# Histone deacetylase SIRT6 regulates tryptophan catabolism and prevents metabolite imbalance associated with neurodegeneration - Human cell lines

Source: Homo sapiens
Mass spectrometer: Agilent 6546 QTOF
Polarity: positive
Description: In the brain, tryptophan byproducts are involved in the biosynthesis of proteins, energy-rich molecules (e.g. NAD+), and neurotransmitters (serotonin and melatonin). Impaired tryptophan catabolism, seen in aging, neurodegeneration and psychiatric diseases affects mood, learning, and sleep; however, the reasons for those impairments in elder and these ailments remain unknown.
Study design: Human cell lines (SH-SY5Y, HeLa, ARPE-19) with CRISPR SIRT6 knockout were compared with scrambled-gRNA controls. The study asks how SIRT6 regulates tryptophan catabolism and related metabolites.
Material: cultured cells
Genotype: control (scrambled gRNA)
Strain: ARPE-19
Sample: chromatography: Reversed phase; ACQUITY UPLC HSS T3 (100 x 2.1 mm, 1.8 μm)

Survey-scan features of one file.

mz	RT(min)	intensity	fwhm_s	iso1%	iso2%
454.109	6.61	1.4e5	5	25	12
228.557	6.61	3.1e4	5	-	-
241.657	6.61	2.0e4	5	-	-
263.142	6.64	1.3e5	6	-	-
301.473	6.64	8.8e4	16	24	-
90.507	6.64	4.5e4	15	-	-
530.244	6.64	2.7e4	8	-	-
451.214	6.64	1.8e4	16	-	-
295.128	6.66	1.4e5	6	18	-
712.505	6.66	1.4e5	6	-	-
831.088	6.66	1.3e5	6	-	-
712.076	6.66	1.3e5	5	-	-
830.587	6.66	1.2e5	6	143	-
140.068	6.66	1.1e5	14	8	-
712.648	6.66	9.0e4	6	-	-
249.087	6.66	8.5e4	6	18	-
830.419	6.66	5.8e4	5	84	-
712.792	6.66	5.6e4	5	-	-
711.932	6.66	5.6e4	6	42	-
623.317	6.66	5.1e4	5	-	-
996.703	6.66	4.9e4	6	-	-
996.903	6.66	4.7e4	5	-	-
623.442	6.66	4.1e4	5	-	-
996.503	6.66	3.8e4	5	-	-
997.104	6.66	3.7e4	5	-	-
261.130	6.66	3.7e4	16	-	-
280.960	6.66	3.5e4	15	19	-
623.192	6.66	3.1e4	5	69	-
623.567	6.66	2.9e4	6	-	-
277.118	6.66	2.3e4	9	-	-
156.042	6.66	2.3e4	15	-	-
997.303	6.66	2.3e4	5	-	-
141.091	6.66	2.3e4	5	-	-
225.109	6.66	2.0e4	13	-	-
283.175	6.68	1.5e5	5	-	-
321.130	6.68	8.5e4	5	-	-
262.118	6.68	5.5e4	5	-	-
516.317	6.68	5.2e4	6	32	-
251.104	6.68	4.8e4	6	-	-
258.662	6.68	4.6e4	8	34	-
321.987	6.68	4.5e4	14	24	-
501.202	6.68	4.4e4	5	-	-
234.115	6.68	3.1e4	5	-	-
512.270	6.68	2.5e4	6	-	-
793.075	6.68	2.1e4	5	-	-
158.117	6.68	2.1e4	6	-	-
286.139	6.70	4.8e4	6	-	-
248.095	6.70	4.5e4	5	-	-
398.222	6.70	3.8e4	8	44	-
118.094	6.70	3.4e4	23	-	-
741.867	6.70	2.2e4	5	-	-
150.058	6.70	2.0e4	8	-	-
261.087	6.70	1.9e4	16	-	-
399.224	6.70	1.8e4	6	-	-
405.569	6.72	5.2e4	15	-	-
420.544	6.72	5.2e4	5	-	-
830.126	6.72	5.0e4	6	-	-
230.024	6.72	4.7e4	5	-	-
393.585	6.72	3.5e4	5	-	-
174.058	6.72	3.2e4	5	-	-
680.652	6.72	3.1e4	8	-	-
680.451	6.72	3.1e4	6	-	-
680.852	6.72	3.0e4	5	-	-
795.438	6.72	2.8e4	8	52	-
144.065	6.72	2.7e4	8	-	-
681.052	6.72	2.6e4	5	-	-
850.313	6.72	2.5e4	6	106	-
680.250	6.72	2.4e4	8	-	-
850.062	6.72	2.1e4	5	127	-
708.510	6.74	1.7e5	6	-	-
279.685	6.74	1.5e5	6	42	-
708.653	6.74	1.4e5	5	-	-
708.223	6.74	1.4e5	5	-	-
826.594	6.74	1.3e5	6	-	-
826.093	6.74	1.3e5	6	122	-
703.932	6.74	8.3e4	5	-	-
708.797	6.74	8.1e4	6	-	-
704.076	6.74	7.1e4	5	-	-
155.154	6.74	6.9e4	6	-	-
704.219	6.74	6.2e4	5	-	-
821.086	6.74	6.0e4	5	81	-
708.080	6.74	5.6e4	6	-	-
703.789	6.74	5.6e4	5	-	-
620.072	6.74	5.5e4	5	-	-
991.511	6.74	5.2e4	6	-	-
820.919	6.74	5.0e4	5	127	-
619.947	6.74	5.0e4	5	-	-
412.558	6.74	4.9e4	6	-	-
825.925	6.74	4.9e4	8	-	-
991.309	6.74	4.8e4	6	-	-
708.939	6.74	4.7e4	5	-	-
991.711	6.74	4.5e4	6	-	-
826.929	6.74	4.3e4	5	-	-
620.198	6.74	4.2e4	5	-	-
991.109	6.74	4.1e4	6	-	-
704.362	6.74	3.9e4	5	-	-
619.821	6.74	3.7e4	5	-	-
616.066	6.74	3.4e4	5	-	-
616.192	6.74	3.1e4	5	-	-
991.912	6.74	2.8e4	5	-	-
703.645	6.74	2.5e4	5	-	-
615.941	6.74	2.4e4	5	-	-
185.077	6.74	2.4e4	6	-	-
415.218	6.74	2.2e4	5	-	-
174.022	6.74	1.9e4	13	-	-
820.752	6.74	1.7e4	5	-	-
353.116	6.76	1.4e5	5	-	-
286.176	6.76	5.8e4	6	-	-
863.033	6.76	1.9e4	8	-	-
864.885	6.76	1.8e4	6	-	-
958.780	6.78	1.6e5	4	157	-
821.956	6.78	1.3e5	6	-	-
822.528	6.78	1.2e5	5	-	-
822.672	6.78	8.7e4	4	-	-
958.614	6.78	5.8e4	11	-	-
962.776	6.78	4.7e4	5	103	-
316.186	6.78	1.9e4	8	-	-
679.352	6.80	1.6e5	10	-	-
713.359	6.80	7.8e4	6	-	-
791.741	6.80	7.6e4	6	-	-
733.084	6.80	7.6e4	6	-	-
733.227	6.80	7.4e4	6	-	-
855.097	6.80	7.0e4	6	77	-
834.413	6.80	6.7e4	6	83	-
732.941	6.80	6.0e4	6	-	-
733.370	6.80	5.9e4	6	-	-
962.943	6.80	5.3e4	6	-	-
854.929	6.80	5.2e4	6	126	-
835.248	6.80	5.1e4	5	125	-
837.074	6.80	5.1e4	6	78	-
789.777	6.80	4.9e4	5	-	-
717.779	6.80	4.7e4	6	-	-
717.636	6.80	4.3e4	6	-	-
770.733	6.80	4.0e4	5	-	-
921.239	6.80	4.0e4	6	141	-
717.923	6.80	4.0e4	5	-	-
733.513	6.80	4.0e4	5	-	-
963.276	6.80	3.9e4	5	-	-
770.900	6.80	3.8e4	5	-	-
790.350	6.80	3.7e4	5	-	-
715.642	6.80	3.4e4	6	-	-
717.493	6.80	3.1e4	5	-	-
660.915	6.80	3.1e4	5	-	-
783.075	6.80	2.4e4	5	-	-
552.394	6.82	1.7e5	6	-	-
552.506	6.82	1.6e5	6	-	-
792.410	6.82	1.6e5	9	-	-
221.577	6.82	1.5e5	6	-	-
901.611	6.82	1.5e5	5	57	-
831.418	6.82	1.5e5	8	-	-
912.921	6.82	1.4e5	8	-	-
912.420	6.82	1.2e5	8	164	-
901.945	6.82	1.2e5	5	-	-
828.982	6.82	1.2e5	5	-	-
552.283	6.82	1.2e5	6	107	-
997.499	6.82	1.1e5	8	-	-
901.443	6.82	1.1e5	5	152	-
950.289	6.82	9.9e4	6	-	-
782.505	6.82	9.6e4	8	-	-
950.489	6.82	9.5e4	8	-	-
782.361	6.82	9.1e4	8	-	-
713.216	6.82	8.9e4	6	-	-
950.088	6.82	8.5e4	5	-	-
552.729	6.82	8.0e4	5	-	-
950.690	6.82	7.8e4	8	-	-
782.648	6.82	7.5e4	8	-	-
994.370	6.82	7.4e4	5	-	-
713.074	6.82	7.2e4	8	-	-
782.218	6.82	7.1e4	8	-	-
594.308	6.82	6.4e4	11	-	-
712.931	6.82	6.3e4	5	-	-
921.406	6.82	6.2e4	6	-	-
699.937	6.82	6.2e4	6	-	-
913.255	6.82	5.6e4	8	-	-
790.207	6.82	5.6e4	8	-	-
816.592	6.82	5.5e4	6	-	-
713.502	6.82	5.1e4	8	-	-
921.740	6.82	5.0e4	6	-	-
782.791	6.82	5.0e4	6	-	-
552.172	6.82	4.9e4	5	-	-
834.245	6.82	4.9e4	5	113	-
912.253	6.82	4.8e4	6	-	-
612.821	6.82	4.6e4	5	-	-
836.907	6.82	4.4e4	5	119	-
816.425	6.82	4.1e4	5	136	-
715.498	6.82	4.1e4	5	-	-
834.747	6.82	4.0e4	6	83	-
816.926	6.82	3.9e4	5	-	-
715.354	6.82	3.8e4	5	-	-
319.136	6.82	3.6e4	4	-	-
718.067	6.82	2.6e4	5	-	-
749.369	6.82	2.3e4	8	-	-
844.581	6.82	2.2e4	5	-	-
953.493	6.84	1.6e5	6	-	-
596.060	6.84	1.6e5	6	-	-
596.186	6.84	1.3e5	6	-	-
595.935	6.84	1.1e5	6	56	-
953.693	6.84	1.1e5	6	-	-
596.311	6.84	1.0e5	6	-	-
700.223	6.84	8.1e4	6	-	-
